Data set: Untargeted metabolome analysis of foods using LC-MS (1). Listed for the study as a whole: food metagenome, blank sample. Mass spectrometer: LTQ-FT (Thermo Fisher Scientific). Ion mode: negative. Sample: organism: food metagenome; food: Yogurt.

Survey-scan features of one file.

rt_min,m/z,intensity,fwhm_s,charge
13.16,888.358,4.5e4,10,1
13.16,878.329,4.3e4,12,1
13.24,586.047,1.8e5,12,1
13.36,497.126,5.4e5,11,1
13.36,399.948,2.3e5,9,1
13.36,520.963,8.2e4,9,-
13.36,742.064,4.9e4,9,-
13.36,348.983,4.6e4,11,-
13.39,674.215,1.3e5,9,1
13.39,830.232,8.9e4,6,1
13.43,593.194,4.6e4,6,-
13.43,251.077,4.3e4,8,-
13.47,627.237,7.6e5,11,1
13.47,562.164,3.1e5,6,1
13.47,795.267,1.8e5,6,1
13.47,1022.382,1.4e5,6,-
13.47,603.987,1.4e5,8,1
13.47,639.074,1.2e5,8,1
13.47,754.191,8.2e4,6,1
13.47,772.015,7.5e4,6,-
13.47,987.295,6.7e4,6,-
13.47,789.279,5.9e4,6,-
13.47,359.048,5.1e4,6,-
13.47,872.177,4.3e4,6,1
13.50,819.264,8.7e5,8,1
13.50,586.162,6.0e5,8,1
13.50,435.958,2.4e5,11,1
13.50,636.200,1.6e5,6,1
13.50,191.020,1.5e5,11,-
13.50,865.343,1.4e5,8,1
13.50,673.316,7.5e4,11,1
13.50,627.985,7.2e4,8,1
13.50,744.317,7.0e4,8,1
13.50,668.263,4.3e4,6,-
13.53,1017.440,7.7e4,9,1
13.57,421.003,1.2e5,11,1
13.57,405.029,4.8e4,14,1
13.57,741.306,4.3e4,12,1
13.73,429.125,1.0e5,20,1
13.73,447.136,6.5e4,20,1
13.77,571.092,4.4e4,89,1
13.82,387.114,2.9e5,28,1
13.86,341.109,5.6e4,43,1
13.95,377.086,1.5e5,23,1
14.03,719.202,8.0e4,183,1
14.08,729.231,9.1e4,189,1
14.20,497.126,4.7e4,60,1
14.24,586.048,6.7e4,57,1
14.28,484.053,4.8e4,32,1
14.28,487.131,4.4e4,34,1
14.32,736.137,4.2e4,32,-
14.44,559.129,8.0e4,74,1
14.52,781.203,5.3e4,85,1
14.69,773.257,8.6e4,85,-
14.81,431.140,1.4e6,165,1
14.81,439.086,1.3e5,177,-
14.81,515.102,6.3e4,170,1
15.01,377.086,1.0e5,84,-
16.20,377.086,8.5e4,145,-
16.51,387.114,1.7e5,112,-
17.21,387.114,1.8e5,40,-
17.54,431.140,6.3e5,74,-
17.54,459.135,1.2e5,94,1
17.87,341.109,4.7e4,197,-
17.92,387.114,2.2e5,60,1
18.25,507.139,4.7e4,20,1
18.49,593.194,6.0e4,14,1
18.59,431.140,5.9e5,16,-
18.64,484.052,1.2e5,8,1
18.64,736.136,7.5e4,8,1
18.68,586.047,1.1e5,8,1
18.72,435.958,1.6e5,12,1
18.72,603.986,1.5e5,7,1
18.79,627.237,1.1e6,9,1
18.79,819.263,9.0e5,9,1
18.79,795.266,1.4e5,9,1
18.96,432.144,5.9e4,55,-
19.40,431.140,4.2e5,55,-
19.55,387.114,1.3e5,51,1
19.55,377.086,5.0e4,124,1
19.85,459.135,5.2e5,34,1
20.37,431.140,3.2e5,65,1
20.37,387.114,1.2e5,45,1
21.73,476.236,8.3e4,26,1
22.60,744.316,1.2e5,22,1
22.78,829.489,6.0e4,22,1
23.21,998.472,1.8e5,14,1
23.33,1001.526,5.9e4,18,1
23.39,694.278,5.0e4,18,1
23.91,1078.493,4.5e4,12,1
23.96,673.315,9.6e5,15,1
24.66,614.238,4.9e4,17,2
24.95,918.505,4.3e4,17,1
25.28,790.445,9.9e4,15,1
25.48,380.156,1.3e5,18,1
25.53,773.367,1.4e5,133,-
25.53,845.309,4.3e4,15,1
25.73,575.304,5.3e5,74,1
25.73,774.371,4.6e4,130,-
25.88,1106.523,6.3e4,16,1
26.50,502.215,8.7e4,22,1
26.66,732.305,7.2e4,79,1
27.15,557.737,5.3e4,113,2
27.56,586.284,2.8e5,20,1
27.56,736.289,4.5e4,17,1
27.61,711.404,2.7e5,20,1
27.61,1116.481,7.2e4,107,1
27.65,1017.437,1.0e5,20,1
27.80,741.305,1.9e5,18,1
27.85,1104.470,4.6e4,17,1
27.95,662.387,1.2e5,20,1
28.18,218.103,5.4e4,26,-
28.43,932.421,3.8e5,74,1
28.48,1045.570,1.7e5,12,1
28.53,645.321,7.0e4,50,1
29.18,431.214,7.1e4,17,1
29.35,701.394,1.0e5,13,1
29.62,575.303,4.7e6,17,1
29.62,872.396,1.4e5,13,1
29.62,1151.622,1.1e5,12,1
29.66,531.279,7.7e4,17,1
29.82,773.368,3.3e6,13,1
29.88,1067.565,8.7e5,13,1
29.92,655.271,2.2e5,14,1
29.92,662.353,9.3e4,11,1
30.08,775.384,6.2e5,12,1
30.16,732.305,7.6e5,15,1
30.25,890.395,9.0e4,10,1
30.30,924.897,2.0e5,23,2
30.30,761.352,8.5e4,11,1
30.30,853.337,6.9e4,38,1
30.33,860.364,4.2e5,13,1
30.33,654.311,1.1e5,47,1
30.37,800.431,5.2e5,12,1
30.37,846.438,4.6e4,10,1
30.40,662.300,3.4e5,14,1
30.43,603.299,5.1e5,12,1
30.46,1116.482,9.0e5,12,1
30.46,1182.591,5.7e5,35,1
30.46,557.737,5.2e5,12,2
30.50,988.424,1.7e5,12,1
30.56,774.348,8.6e4,10,1
30.60,932.420,4.7e6,13,1
30.64,986.342,4.2e4,13,1
30.67,777.892,1.2e5,21,2
30.67,800.896,5.7e4,21,2
30.79,645.321,7.2e5,15,1
30.96,731.337,2.1e5,13,1
31.13,952.018,7.3e5,30,2
31.13,703.363,1.2e5,12,1
31.24,1025.535,4.2e5,37,2
31.24,694.316,1.1e5,19,2
31.29,904.429,4.6e4,11,1
31.32,654.821,2.2e5,11,2
31.32,1310.652,2.1e5,11,1
31.39,924.897,5.1e5,11,2
31.39,1090.474,5.8e4,9,1
31.43,853.335,4.5e5,13,1
31.62,616.331,1.9e5,45,1
31.62,678.347,1.6e5,18,1
31.62,657.790,4.2e4,18,2
31.65,654.310,4.5e5,23,1
31.72,1182.588,3.4e6,8,1
31.72,590.793,1.1e5,13,-
31.75,1260.599,5.1e4,9,1
31.79,1327.651,7.1e4,10,1
31.84,1373.656,7.7e4,10,1
31.88,900.445,8.4e4,13,1
31.88,1057.447,6.6e4,20,1
31.88,1389.639,5.1e4,15,1
31.88,789.363,5.1e4,10,1
31.92,694.314,2.7e5,13,2
32.17,616.330,1.4e6,14,1
32.25,1179.595,1.4e5,46,2
32.29,657.790,8.8e4,12,2
32.44,678.347,1.0e6,11,1
32.44,1098.568,6.4e4,50,2
32.48,756.402,1.8e5,11,1
32.52,1017.540,2.2e6,43,2
32.52,1057.448,3.2e5,11,1
32.52,528.220,1.1e5,11,-
32.63,645.311,2.3e5,13,1
32.66,754.390,2.2e5,21,1
32.70,755.359,2.1e5,18,1
32.74,828.406,4.2e4,11,1
32.78,882.449,1.0e5,10,1
32.91,988.425,5.5e4,25,1
32.96,939.471,8.5e4,13,1
33.00,768.511,5.2e4,12,1
33.00,790.423,4.3e4,10,1
33.07,994.570,1.9e5,12,1
33.15,732.306,1.1e5,14,1
33.15,788.443,5.5e4,11,1
33.19,1122.628,1.1e5,11,1
33.33,490.234,1.7e5,13,1
33.33,616.303,4.3e4,11,2
33.37,754.388,1.6e6,11,1
33.37,675.321,2.4e5,13,1
33.40,769.893,1.1e6,15,2
33.40,792.895,4.7e5,13,2
33.40,988.425,1.7e5,13,1
33.40,814.910,7.0e4,22,2
33.40,787.882,5.8e4,20,2
33.51,1117.466,4.3e4,14,1
33.55,994.568,6.1e5,11,1
33.59,860.366,4.8e4,11,1
33.59,1122.628,4.3e4,11,1
33.67,732.305,3.4e5,14,1
33.67,1099.454,1.8e5,16,1
33.67,549.224,4.3e4,16,-
33.74,675.320,9.5e5,10,1
33.84,1013.512,6.4e4,11,1
33.92,759.443,4.5e4,11,1
33.96,778.485,2.2e5,16,1
34.00,1054.500,6.3e4,13,1
34.04,1099.458,2.6e5,13,1
34.04,549.225,6.0e4,13,-
34.07,1116.508,6.1e5,12,1
34.16,1029.476,1.5e6,12,1
34.16,1110.510,6.6e4,12,1
34.16,514.235,5.0e4,10,-
34.30,982.484,1.6e7,28,1
34.30,1138.124,4.9e4,24,2
34.33,982.449,1.7e5,25,-
34.33,982.429,8.2e4,25,1
34.36,1054.501,1.4e5,13,1
34.36,1100.506,1.0e5,11,1
34.46,688.318,1.7e5,11,1
34.49,1080.606,1.2e7,12,1
34.49,993.576,2.0e6,12,1
34.49,981.520,1.2e6,13,1
34.52,1163.580,6.6e4,12,1
34.54,865.517,2.3e6,13,1
34.54,843.894,1.3e5,13,2
34.57,983.450,1.7e5,13,1
34.62,181.051,6.1e4,30,1
34.65,1008.584,1.3e6,11,1
34.65,880.526,7.1e5,11,1
34.65,952.476,2.5e5,13,1
34.67,631.331,1.6e6,13,1
34.67,846.365,3.1e5,10,1
34.79,1130.520,1.1e5,11,1
34.85,903.478,4.7e6,11,1
34.85,786.400,7.3e5,11,1
34.85,866.320,2.8e5,13,1
34.85,742.364,1.8e5,11,1
34.85,939.457,1.2e5,11,1
34.85,612.739,7.3e4,15,2
34.85,1093.476,5.2e4,11,1
34.85,966.477,5.1e4,11,1
34.85,751.294,4.4e4,17,1
34.88,798.330,3.5e5,13,1
34.88,798.438,1.2e5,11,1
34.91,1094.607,9.2e4,15,2
34.95,822.329,3.0e6,13,1
35.01,908.358,1.1e5,13,1
35.04,718.362,7.5e6,15,1
35.04,843.339,1.9e5,15,1
35.07,786.354,1.0e5,13,1
35.10,816.375,7.2e4,12,1
35.13,1403.723,1.0e5,18,2
35.17,1330.205,2.2e5,18,2
35.17,1203.642,1.5e5,29,2
35.17,1110.562,6.9e4,11,1
35.21,951.372,3.1e5,14,1
35.41,1028.524,1.1e6,12,1
35.45,896.437,2.4e5,17,1
35.53,995.362,7.5e4,19,1
35.57,1450.764,4.3e4,14,1
35.61,724.878,5.5e4,14,2
35.64,1160.125,1.1e5,18,2
35.79,926.495,5.6e4,13,1
35.79,810.436,5.4e4,15,1
35.79,1171.649,4.9e4,15,1
35.86,1395.722,4.4e5,15,2
35.86,1191.607,5.1e4,11,3
35.90,1193.687,1.6e6,11,1
35.94,1124.577,2.1e5,9,1
35.94,1448.753,9.7e4,13,1
35.94,1242.107,8.7e4,11,2
36.01,886.944,9.4e4,13,2
36.01,1208.666,5.9e4,15,1
36.01,909.948,4.3e4,15,2
36.05,699.340,1.1e5,15,2
36.08,1307.629,2.1e5,11,2
36.08,1322.708,1.7e5,8,1
36.08,735.331,7.3e4,15,1
36.11,1401.675,2.3e5,8,1
36.11,1399.689,1.4e5,17,1
36.11,583.189,6.2e4,14,1
36.15,1054.576,5.4e4,10,2
36.25,991.459,8.2e4,12,1
36.28,700.332,1.1e6,14,2
36.32,862.416,1.5e5,12,1
36.32,899.466,8.1e4,12,1
36.32,1235.286,7.4e4,12,3
36.35,572.751,1.1e5,14,-
36.38,1146.508,5.0e5,12,1
36.38,1080.618,2.8e5,16,1
36.38,1126.624,9.8e4,14,1
36.42,744.366,7.3e5,12,1
36.42,560.294,4.4e4,14,1
36.48,1395.723,4.9e4,13,2
36.54,1280.720,2.0e6,9,1
36.60,854.427,2.5e5,17,1
36.63,740.384,2.2e5,17,1
36.72,995.504,4.7e6,15,1
36.72,497.249,3.3e5,15,-
36.72,502.289,9.6e4,13,1
36.79,944.457,3.7e6,13,1
36.79,1085.039,5.6e4,12,2
36.82,977.478,5.3e5,10,1
36.82,976.474,3.2e5,10,-
36.85,1394.662,4.2e4,12,1
36.89,589.319,4.6e6,15,1
36.89,1179.650,1.0e5,10,1
36.89,545.295,9.6e4,15,1
36.89,763.319,6.5e4,17,1
36.89,876.433,6.1e4,12,1
36.89,857.427,5.3e4,14,1
36.89,788.443,4.2e4,14,1
36.92,968.554,9.3e4,12,1
36.95,1334.712,7.2e5,10,1
36.98,747.389,1.2e5,11,1
37.02,960.442,3.9e5,11,1
37.18,1182.604,5.3e4,15,1
37.22,647.325,2.2e6,14,1
37.26,854.425,1.9e6,16,1
37.26,825.415,2.0e5,12,1
37.26,971.396,5.3e4,14,1
37.30,922.504,1.6e5,14,1
37.49,1017.510,7.6e5,13,1
37.52,1094.013,7.4e5,12,2
37.56,816.391,1.5e5,14,2
37.59,553.719,8.5e4,16,-
37.59,1239.603,6.3e4,12,1
37.59,619.297,4.7e4,10,2
37.63,740.316,4.4e5,14,2
37.63,1108.445,2.3e5,14,1
37.63,790.890,1.2e5,12,2
37.66,965.495,2.3e5,12,1
37.66,776.839,7.5e4,14,2
37.69,753.836,1.9e5,14,2
37.76,691.342,7.5e5,11,2
37.76,1383.697,1.5e5,19,1
37.79,583.779,5.4e4,11,2
37.87,1064.455,1.9e5,13,1
37.91,532.299,1.7e5,11,1
37.91,661.336,1.5e5,14,2
37.91,1042.589,1.1e5,14,1
37.91,1323.684,8.4e4,14,1
37.91,1015.553,5.1e4,14,1
37.94,998.562,2.3e6,14,1
37.94,952.557,1.0e6,14,1
37.94,988.536,9.4e4,14,1
37.98,1097.596,1.6e5,14,1
38.02,977.543,1.1e5,12,1
38.23,375.131,5.0e4,14,1
38.23,421.136,4.3e4,14,1
38.27,818.425,2.4e5,11,1
38.30,583.309,1.8e5,14,1
38.38,878.944,4.4e5,14,2
38.38,901.946,2.3e5,11,2
38.38,770.404,1.0e5,14,1
38.38,1099.536,6.0e4,11,2
38.46,976.544,3.1e5,12,1
38.58,991.556,1.4e5,13,1
38.68,989.479,1.2e6,11,1
38.68,1040.410,1.7e5,11,1
38.68,857.415,1.4e5,11,2
38.68,519.702,5.3e4,13,-
38.72,972.400,2.5e5,9,1
38.72,1293.676,8.3e4,13,1
38.75,731.393,6.2e6,13,1
38.75,767.372,1.1e5,11,1
38.75,778.911,8.8e4,11,2
38.75,867.460,5.8e4,13,1
38.75,794.392,5.2e4,11,1
38.79,715.280,1.4e5,15,1
38.86,907.943,5.9e4,11,2
38.98,888.467,4.7e6,13,1
39.01,953.957,2.7e5,13,2
39.01,876.432,1.7e5,13,1
39.01,689.808,1.4e5,13,2
39.01,712.811,6.0e4,11,2
39.04,808.393,6.6e5,10,2
39.08,957.471,1.6e5,11,1
39.08,682.378,1.2e5,13,1
39.11,824.333,7.4e5,11,1
39.19,630.298,1.7e5,14,1
39.19,600.299,1.4e5,12,1
39.32,646.341,1.7e5,12,1
39.40,996.501,1.3e5,14,1
39.43,1391.732,2.3e5,11,1
39.43,975.473,9.0e4,14,1
39.46,695.360,2.5e6,11,2
39.46,863.500,1.5e5,13,1
39.50,1037.563,2.0e5,13,1
39.50,1468.235,7.1e4,9,2
39.58,1043.501,7.1e4,13,1
